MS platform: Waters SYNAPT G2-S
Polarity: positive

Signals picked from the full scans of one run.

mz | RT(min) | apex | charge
338.108 | 9.56 | 3.3e2 | -
231.085 | 9.56 | 3.2e2 | -
381.111 | 9.56 | 2.8e2 | -
175.124 | 9.56 | 2.8e2 | -
234.893 | 9.56 | 2.6e2 | -
162.113 | 9.56 | 2.5e2 | -
259.093 | 9.56 | 2.2e2 | -
232.170 | 9.56 | 2.0e2 | -
787.587 | 9.56 | 1.9e2 | -
150.977 | 9.56 | 1.7e2 | -
270.280 | 9.63 | 2.3e3 | -
213.146 | 9.63 | 9.7e2 | -
282.280 | 9.63 | 9.5e2 | -
315.178 | 9.63 | 9.0e2 | -
207.111 | 9.63 | 8.5e2 | -
331.209 | 9.63 | 8.3e2 | -
271.152 | 9.63 | 8.2e2 | -
301.162 | 9.63 | 7.6e2 | -
273.094 | 9.63 | 5.7e2 | -
610.185 | 9.63 | 3.7e2 | -
329.193 | 9.63 | 3.4e2 | -
167.090 | 9.63 | 3.3e2 | -
136.087 | 9.63 | 2.8e2 | -
469.329 | 9.63 | 2.5e2 | -
237.109 | 9.63 | 2.5e2 | -
216.125 | 9.63 | 2.0e2 | -
660.799 | 9.63 | 1.8e2 | -
446.887 | 9.69 | 5.5e2 | -
325.234 | 9.69 | 4.7e2 | -
149.083 | 9.69 | 4.5e2 | -
167.081 | 9.69 | 3.6e2 | -
227.127 | 9.69 | 3.5e2 | -
702.866 | 9.69 | 3.5e2 | -
200.238 | 9.69 | 3.4e2 | -
135.093 | 9.69 | 3.0e2 | -
422.882 | 9.69 | 2.5e2 | -
352.103 | 9.69 | 2.1e2 | -
262.181 | 9.69 | 2.1e2 | -
261.110 | 9.75 | 1.7e3 | -
522.596 | 9.75 | 1.6e3 | -
257.136 | 9.75 | 1.3e3 | -
213.110 | 9.75 | 1.2e3 | -
250.178 | 9.75 | 9.5e2 | -
343.132 | 9.75 | 8.4e2 | 1
353.266 | 9.75 | 7.1e2 | -
125.071 | 9.75 | 5.4e2 | -
136.022 | 9.75 | 4.2e2 | -
137.072 | 9.75 | 4.1e2 | -
373.218 | 9.75 | 4.0e2 | -
164.119 | 9.75 | 3.8e2 | -
758.220 | 9.75 | 2.7e2 | -
203.066 | 9.75 | 2.3e2 | -
103.076 | 9.75 | 2.3e2 | -
323.146 | 9.75 | 2.1e2 | -
184.981 | 9.75 | 2.0e2 | -
415.273 | 9.75 | 2.0e2 | -
684.205 | 9.75 | 1.6e2 | -
179.064 | 9.83 | 1.4e3 | -
430.914 | 9.83 | 1.3e3 | -
224.029 | 9.83 | 1.0e3 | -
320.864 | 9.83 | 6.5e2 | -
157.084 | 9.83 | 6.0e2 | -
109.077 | 9.83 | 4.9e2 | -
201.111 | 9.83 | 4.8e2 | -
229.105 | 9.83 | 4.5e2 | -
378.903 | 9.83 | 3.7e2 | -
114.092 | 9.83 | 3.4e2 | -
199.095 | 9.83 | 3.2e2 | -
624.848 | 9.83 | 3.2e2 | -
160.098 | 9.83 | 2.7e2 | -
175.035 | 9.83 | 2.4e2 | -
361.245 | 9.83 | 2.4e2 | -
217.083 | 9.83 | 2.1e2 | -
156.081 | 9.88 | 2.7e2 | -
182.191 | 9.88 | 2.6e2 | -
192.174 | 9.88 | 2.2e2 | -
838.838 | 9.88 | 2.2e2 | -
780.145 | 9.88 | 2.1e2 | -
165.139 | 9.88 | 1.9e2 | -
174.082 | 9.96 | 1.0e3 | 1
317.120 | 9.96 | 6.7e2 | -
187.095 | 9.96 | 5.6e2 | -
290.075 | 9.96 | 3.5e2 | -
263.161 | 9.96 | 3.0e2 | -
277.103 | 9.96 | 2.6e2 | -
178.160 | 9.96 | 2.3e2 | -
309.166 | 9.96 | 2.3e2 | -
172.153 | 9.96 | 2.3e2 | -
718.834 | 9.96 | 2.2e2 | -
301.076 | 10.02 | 1.5e3 | -
249.185 | 10.02 | 1.3e3 | -
261.131 | 10.02 | 1.1e3 | -
385.232 | 10.02 | 1.1e3 | -
239.089 | 10.02 | 9.8e2 | -
466.321 | 10.02 | 8.7e2 | -
279.157 | 10.02 | 4.9e2 | -
323.182 | 10.02 | 4.6e2 | -
193.132 | 10.02 | 4.4e2 | -
305.156 | 10.02 | 4.4e2 | -
225.109 | 10.02 | 4.2e2 | -
265.141 | 10.02 | 4.2e2 | -
262.113 | 10.02 | 4.2e2 | -
771.610 | 10.02 | 3.9e2 | -
451.304 | 10.02 | 3.8e2 | -
171.064 | 10.02 | 3.3e2 | -
269.209 | 10.02 | 3.2e2 | -
269.135 | 10.02 | 3.2e2 | -
291.157 | 10.02 | 2.8e2 | -
271.115 | 10.02 | 2.8e2 | -
194.130 | 10.02 | 2.8e2 | -
126.079 | 10.02 | 2.7e2 | -
419.312 | 10.02 | 2.2e2 | -
167.118 | 10.02 | 1.9e2 | -
138.103 | 10.10 | 8.0e2 | -
233.079 | 10.10 | 7.4e2 | -
251.125 | 10.10 | 4.4e2 | -
359.203 | 10.10 | 3.8e2 | -
259.152 | 10.10 | 3.0e2 | -
189.051 | 10.10 | 2.2e2 | -
299.184 | 10.10 | 1.8e2 | -
221.162 | 10.15 | 3.7e2 | -
153.103 | 10.15 | 3.0e2 | -
242.926 | 10.21 | 1.1e3 | -
427.339 | 10.21 | 9.5e2 | -
471.367 | 10.21 | 6.8e2 | -
383.312 | 10.21 | 5.2e2 | -
130.066 | 10.21 | 4.7e2 | -
343.173 | 10.21 | 3.6e2 | -
284.296 | 10.21 | 3.4e2 | -
175.099 | 10.21 | 2.9e2 | -
150.091 | 10.21 | 2.9e2 | -
582.863 | 10.21 | 2.7e2 | -
148.113 | 10.21 | 1.9e2 | -
245.100 | 10.29 | 8.3e2 | -
273.131 | 10.29 | 4.2e2 | -
702.857 | 10.29 | 3.3e2 | -
760.820 | 10.29 | 2.8e2 | -
329.156 | 10.29 | 2.6e2 | -
190.097 | 10.29 | 2.4e2 | -
180.112 | 10.29 | 2.2e2 | -
362.926 | 10.35 | 1.6e3 | -
243.121 | 10.35 | 9.4e2 | -
349.271 | 10.35 | 5.2e2 | -
488.872 | 10.35 | 3.0e2 | -
127.088 | 10.35 | 2.8e2 | -
339.288 | 10.35 | 2.7e2 | -
159.095 | 10.35 | 2.5e2 | -
249.146 | 10.35 | 1.8e2 | -
126.086 | 10.35 | 1.6e2 | -
566.889 | 10.42 | 6.7e2 | -
634.877 | 10.42 | 4.0e2 | -
422.883 | 10.42 | 3.9e2 | -
215.087 | 10.42 | 3.8e2 | -
410.855 | 10.42 | 2.5e2 | -
708.811 | 10.42 | 2.2e2 | -
122.925 | 10.42 | 2.1e2 | -
214.254 | 10.42 | 2.0e2 | -
289.177 | 10.42 | 2.0e2 | -
313.214 | 10.42 | 1.7e2 | -
302.165 | 10.42 | 1.6e2 | -
524.360 | 10.48 | 1.5e3 | -
294.939 | 10.48 | 4.6e2 | -
232.897 | 10.48 | 4.2e2 | -
299.146 | 10.48 | 2.6e2 | -
184.980 | 10.48 | 1.7e2 | -
152.108 | 10.48 | 1.2e2 | -
152.119 | 10.56 | 4.5e2 | -
770.848 | 10.56 | 3.6e2 | -
312.261 | 10.56 | 2.6e2 | -
211.095 | 10.56 | 2.4e2 | -
304.300 | 10.56 | 2.3e2 | -
342.868 | 10.56 | 1.9e2 | -
381.112 | 10.56 | 1.5e2 | -
125.083 | 10.62 | 1.9e3 | -
378.900 | 10.62 | 5.6e2 | -
162.103 | 10.62 | 5.4e2 | -
285.204 | 10.62 | 4.9e2 | -
582.862 | 10.62 | 4.5e2 | -
221.077 | 10.62 | 3.5e2 | -
235.130 | 10.62 | 3.3e2 | -
190.134 | 10.62 | 2.9e2 | -
164.107 | 10.62 | 2.9e2 | -
624.852 | 10.62 | 2.3e2 | -
354.288 | 10.62 | 2.3e2 | -
257.101 | 10.62 | 2.2e2 | -
219.110 | 10.62 | 2.1e2 | -
702.866 | 10.67 | 4.0e2 | -
421.233 | 10.67 | 3.6e2 | -
151.098 | 10.67 | 2.6e2 | -
252.122 | 10.67 | 2.4e2 | -
349.182 | 10.67 | 2.4e2 | -
336.840 | 10.67 | 1.9e2 | -
553.380 | 10.75 | 1.1e3 | -
139.099 | 10.75 | 4.1e2 | -
165.103 | 10.75 | 3.0e2 | -
156.081 | 10.75 | 2.8e2 | -
225.111 | 10.75 | 2.2e2 | -
203.065 | 10.75 | 2.1e2 | -
377.212 | 10.75 | 2.0e2 | -
230.142 | 10.81 | 7.5e2 | -
498.905 | 10.81 | 3.7e2 | -
175.085 | 10.81 | 2.3e2 | -
650.849 | 10.81 | 1.9e2 | -
180.103 | 10.81 | 1.2e2 | -
176.118 | 10.89 | 4.2e2 | -
275.162 | 10.89 | 2.4e2 | -
155.154 | 10.89 | 2.4e2 | -
182.191 | 10.89 | 2.2e2 | -
291.192 | 10.89 | 2.2e2 | -
233.097 | 10.89 | 1.8e2 | -
203.128 | 10.89 | 1.8e2 | -
524.824 | 10.89 | 1.6e2 | -
624.844 | 10.94 | 4.2e2 | -
361.146 | 10.94 | 4.2e2 | -
692.836 | 10.94 | 3.6e2 | -
236.164 | 10.94 | 3.0e2 | -
413.323 | 10.94 | 2.8e2 | -
331.226 | 10.94 | 2.6e2 | -
194.129 | 10.94 | 2.3e2 | -
287.150 | 10.94 | 2.1e2 | -
592.813 | 10.94 | 1.5e2 | -
309.172 | 10.94 | 1.2e2 | -
582.402 | 11.02 | 9.3e2 | 2
367.152 | 11.02 | 4.7e2 | -
229.105 | 11.02 | 3.8e2 | -
579.925 | 11.02 | 3.1e2 | -
191.129 | 11.02 | 2.9e2 | -
118.066 | 11.02 | 2.7e2 | -
385.295 | 11.02 | 2.3e2 | -
123.101 | 11.02 | 2.2e2 | -
272.190 | 11.02 | 1.8e2 | -
504.847 | 11.02 | 1.5e2 | -
132.080 | 11.02 | 1.5e2 | -
457.271 | 11.08 | 1.1e3 | -
150.104 | 11.08 | 4.4e2 | -
120.082 | 11.08 | 2.9e2 | -
165.139 | 11.08 | 2.6e2 | -
293.207 | 11.08 | 2.0e2 | -
359.204 | 11.08 | 1.7e2 | -
207.098 | 11.13 | 3.7e2 | -
220.110 | 11.13 | 3.5e2 | -
325.197 | 11.13 | 2.5e2 | -
227.955 | 11.13 | 1.9e2 | -
165.048 | 11.13 | 1.6e2 | -
498.899 | 11.21 | 4.3e2 | -
151.124 | 11.21 | 3.6e2 | -
241.178 | 11.21 | 3.1e2 | -
130.160 | 11.21 | 3.0e2 | -
249.147 | 11.21 | 2.6e2 | -
271.116 | 11.21 | 2.2e2 | -
412.854 | 11.21 | 2.0e2 | -
281.173 | 11.21 | 1.7e2 | -
217.144 | 11.21 | 1.7e2 | -
153.065 | 11.21 | 1.5e2 | -
611.421 | 11.27 | 1.0e3 | -
245.136 | 11.27 | 4.5e2 | -
163.124 | 11.27 | 2.4e2 | -
191.117 | 11.27 | 2.4e2 | -
126.078 | 11.27 | 2.4e2 | -
277.106 | 11.27 | 2.3e2 | -
469.329 | 11.27 | 2.1e2 | -
172.104 | 11.27 | 2.1e2 | -
493.122 | 11.27 | 1.9e2 | -
284.910 | 11.27 | 1.7e2 | -
126.089 | 11.27 | 1.6e2 | -
559.292 | 11.27 | 1.5e2 | -
357.148 | 11.35 | 1.8e3 | -
425.134 | 11.35 | 3.9e2 | -
373.121 | 11.35 | 3.3e2 | -
556.859 | 11.35 | 3.0e2 | -
608.945 | 11.35 | 3.0e2 | -
457.347 | 11.35 | 2.5e2 | -
145.105 | 11.35 | 2.5e2 | -
192.138 | 11.35 | 2.2e2 | -
327.178 | 11.35 | 1.9e2 | -
455.313 | 11.40 | 5.3e2 | -
317.136 | 11.40 | 4.8e2 | -
177.114 | 11.40 | 4.0e2 | -
263.124 | 11.40 | 1.8e2 | -
279.153 | 11.40 | 1.6e2 | -
270.978 | 11.48 | 5.5e2 | -
230.246 | 11.48 | 3.5e2 | -
399.308 | 11.48 | 2.1e2 | -
447.907 | 11.54 | 3.4e2 | -
375.211 | 11.54 | 3.0e2 | -
422.882 | 11.54 | 2.9e2 | -
446.891 | 11.54 | 2.9e2 | -
195.124 | 11.54 | 2.4e2 | -
298.243 | 11.54 | 2.2e2 | -
603.316 | 11.54 | 2.0e2 | -
172.152 | 11.54 | 1.9e2 | -
325.141 | 11.54 | 1.8e2 | -
240.092 | 11.54 | 1.7e2 | -
429.322 | 11.54 | 1.7e2 | -
305.207 | 11.54 | 1.5e2 | -
368.868 | 11.59 | 3.6e2 | -
263.197 | 11.59 | 2.4e2 | -
369.298 | 11.59 | 2.3e2 | -
258.139 | 11.59 | 2.1e2 | -
162.129 | 11.59 | 1.5e2 | -
183.097 | 11.59 | 1.3e2 | -
213.106 | 11.67 | 3.2e2 | -
175.124 | 11.67 | 2.6e2 | -
136.076 | 11.67 | 2.2e2 | -
443.334 | 11.67 | 1.9e2 | -
210.085 | 11.67 | 1.8e2 | -
172.114 | 11.67 | 1.5e2 | -
163.098 | 11.73 | 5.4e2 | -
313.164 | 11.73 | 3.6e2 | -
381.109 | 11.73 | 2.4e2 | -
289.127 | 11.73 | 2.2e2 | -
291.229 | 11.73 | 2.0e2 | -
214.254 | 11.73 | 1.5e2 | -
173.106 | 11.73 | 1.5e2 | -
166.098 | 11.81 | 7.0e2 | -
191.103 | 11.81 | 3.1e2 | -
200.865 | 11.81 | 2.8e2 | -
180.068 | 11.81 | 2.5e2 | -
156.081 | 11.81 | 2.2e2 | -
352.101 | 11.81 | 2.1e2 | -
189.051 | 11.81 | 1.9e2 | -
405.171 | 11.81 | 1.8e2 | -
185.889 | 11.81 | 1.7e2 | -
204.124 | 11.81 | 1.6e2 | -
154.098 | 11.81 | 1.5e2 | -
273.094 | 11.86 | 7.2e2 | -
735.393 | 11.86 | 5.1e2 | -
139.087 | 11.86 | 3.8e2 | -
153.113 | 11.86 | 2.6e2 | -
257.098 | 11.86 | 2.4e2 | -
168.115 | 11.86 | 1.8e2 | -
252.197 | 11.86 | 1.7e2 | -
188.118 | 11.86 | 1.7e2 | -
155.155 | 11.86 | 1.6e2 | -
152.108 | 11.86 | 1.4e2 | -
284.910 | 11.86 | 1.3e2 | -
469.328 | 11.94 | 1.2e3 | -
251.125 | 11.94 | 3.7e2 | -
181.095 | 11.94 | 2.9e2 | -
331.223 | 11.94 | 2.9e2 | -
410.858 | 11.94 | 2.8e2 | -
191.130 | 11.94 | 2.4e2 | -
126.068 | 11.94 | 1.9e2 | -
152.082 | 11.94 | 1.4e2 | -
669.464 | 12.00 | 3.8e2 | -
329.193 | 12.00 | 3.1e2 | -
272.192 | 12.00 | 2.8e2 | -
167.093 | 12.00 | 2.6e2 | -
779.416 | 12.00 | 2.5e2 | -
243.084 | 12.00 | 2.4e2 | -
235.166 | 12.00 | 2.4e2 | -
745.589 | 12.00 | 2.3e2 | -
176.105 | 12.00 | 1.6e2 | -
289.176 | 12.00 | 1.5e2 | -
321.204 | 12.00 | 1.4e2 | -
277.179 | 12.05 | 2.2e2 | -
413.325 | 12.05 | 2.1e2 | -
394.300 | 12.05 | 2.1e2 | -
341.266 | 12.13 | 6.5e2 | -
261.145 | 12.13 | 4.8e2 | -
285.134 | 12.13 | 4.1e2 | -
373.222 | 12.13 | 3.1e2 | -
249.110 | 12.13 | 2.8e2 | -
438.285 | 12.13 | 2.7e2 | -
271.113 | 12.13 | 1.9e2 | -
111.092 | 12.19 | 5.3e2 | -
157.084 | 12.19 | 4.6e2 | -
631.113 | 12.19 | 4.5e2 | -
302.144 | 12.19 | 3.4e2 | -
771.608 | 12.19 | 3.3e2 | -
355.070 | 12.19 | 2.9e2 | -
304.298 | 12.19 | 2.3e2 | -
163.087 | 12.19 | 1.6e2 | -
259.095 | 12.19 | 1.6e2 | -
165.048 | 12.19 | 1.4e2 | -
220.110 | 12.27 | 3.1e2 | -
103.076 | 12.27 | 2.6e2 | -
359.204 | 12.27 | 2.6e2 | -
161.108 | 12.27 | 2.5e2 | -
299.111 | 12.27 | 2.5e2 | -
237.110 | 12.27 | 2.5e2 | -
259.152 | 12.27 | 2.1e2 | -
329.158 | 12.27 | 2.0e2 | -
316.183 | 12.27 | 1.6e2 | -
190.097 | 12.27 | 1.4e2 | -
221.163 | 12.32 | 2.9e2 | -
166.133 | 12.32 | 2.7e2 | -
437.872 | 12.32 | 2.6e2 | -
134.097 | 12.32 | 2.6e2 | -
368.424 | 12.32 | 2.4e2 | -
309.167 | 12.32 | 2.2e2 | -
289.124 | 12.32 | 2.2e2 | -
262.180 | 12.32 | 2.0e2 | -
363.251 | 12.32 | 1.7e2 | -
344.866 | 12.32 | 1.6e2 | -
223.097 | 12.32 | 1.5e2 | -
321.242 | 12.32 | 1.2e2 | -
467.206 | 12.40 | 1.3e3 | -
150.092 | 12.40 | 3.7e2 | -
231.136 | 12.40 | 2.6e2 | -
